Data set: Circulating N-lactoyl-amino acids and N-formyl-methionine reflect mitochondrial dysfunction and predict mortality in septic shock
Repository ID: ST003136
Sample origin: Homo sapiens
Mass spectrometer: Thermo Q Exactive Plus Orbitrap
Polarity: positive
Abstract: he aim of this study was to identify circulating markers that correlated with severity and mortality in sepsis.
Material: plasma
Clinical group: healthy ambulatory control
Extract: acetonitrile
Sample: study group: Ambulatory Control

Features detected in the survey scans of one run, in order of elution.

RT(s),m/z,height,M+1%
403,826.101,4.5e5,-
403,507.055,4.2e5,-
403,82.759,3.2e5,-
403,515.036,3.0e5,-
403,310.071,2.8e5,-
403,73.563,2.1e5,-
403,217.082,2.1e5,-
403,134.045,1.9e5,-
403,187.041,1.7e5,-
403,638.100,1.1e5,-
404,498.060,5.6e5,-
404,83.060,5.2e5,-
404,175.031,4.3e5,-
404,376.063,3.5e5,-
404,339.035,3.2e5,-
404,307.114,3.1e5,-
404,676.047,2.7e5,-
405,683.064,5.1e5,31
405,85.076,1.7e5,-
406,369.001,3.8e5,-
406,171.149,2.5e5,-
406,349.017,2.2e5,-
406,113.071,1.4e5,-
406,160.133,1.3e5,-
406,315.144,1.2e5,-
408,315.105,3.8e5,-
408,393.057,2.9e5,-
408,104.992,2.9e5,-
408,315.110,2.2e5,-
408,407.213,8.4e4,-
408,141.066,6.1e4,-
409,318.088,3.5e5,-
409,315.050,2.5e5,-
409,351.159,2.4e5,-
409,148.060,2.4e5,-
409,667.099,2.1e5,41
409,315.115,1.6e5,-
409,309.093,1.5e5,-
409,124.036,1.4e5,-
409,523.072,1.2e5,-
409,163.116,7.2e4,-
409,276.196,6.5e4,-
409,153.158,5.9e4,-
409,106.050,5.2e4,-
409,329.095,5.2e4,-
409,959.187,5.0e4,-
409,192.050,4.3e4,-
409,203.103,3.9e4,-
409,760.582,3.8e4,-
410,88.076,5.2e5,-
410,114.066,2.8e5,-
410,203.139,2.6e5,-
410,85.040,1.1e5,-
410,705.046,1.0e5,-
410,346.020,1.0e5,-
410,315.017,9.6e4,-
410,146.118,6.4e4,-
410,175.071,4.9e4,-
410,250.111,4.7e4,-
410,810.598,4.4e4,-
410,370.999,4.4e4,-
410,302.020,4.3e4,-
411,375.008,5.8e5,12
411,80.049,4.2e5,-
411,403.084,2.2e5,-
411,629.153,1.8e5,27
411,689.081,1.4e5,-
411,451.203,1.2e5,-
411,277.104,1.1e5,32
411,338.065,9.9e4,-
411,104.107,9.6e4,-
411,782.569,8.8e4,62
411,347.017,8.6e4,-
411,284.053,7.9e4,-
411,390.982,7.6e4,-
411,758.569,7.4e4,49
411,457.010,6.5e4,-
411,385.073,6.2e4,-
411,318.129,5.5e4,-
411,260.161,5.2e4,-
411,673.116,4.8e4,-
411,981.170,4.6e4,-
411,239.106,4.6e4,-
411,435.029,4.4e4,-
411,545.053,4.3e4,-
411,263.170,4.3e4,-
411,808.582,4.3e4,-
412,329.201,8.5e5,8
412,473.148,2.6e5,-
412,215.016,1.8e5,-
412,351.187,1.6e5,-
412,396.990,1.4e5,-
412,451.167,1.2e5,-
412,73.076,1.1e5,-
412,157.061,1.1e5,-
412,357.208,8.7e4,-
412,71.060,8.6e4,-
412,145.061,7.9e4,-
412,133.061,7.4e4,-
412,328.198,6.4e4,-
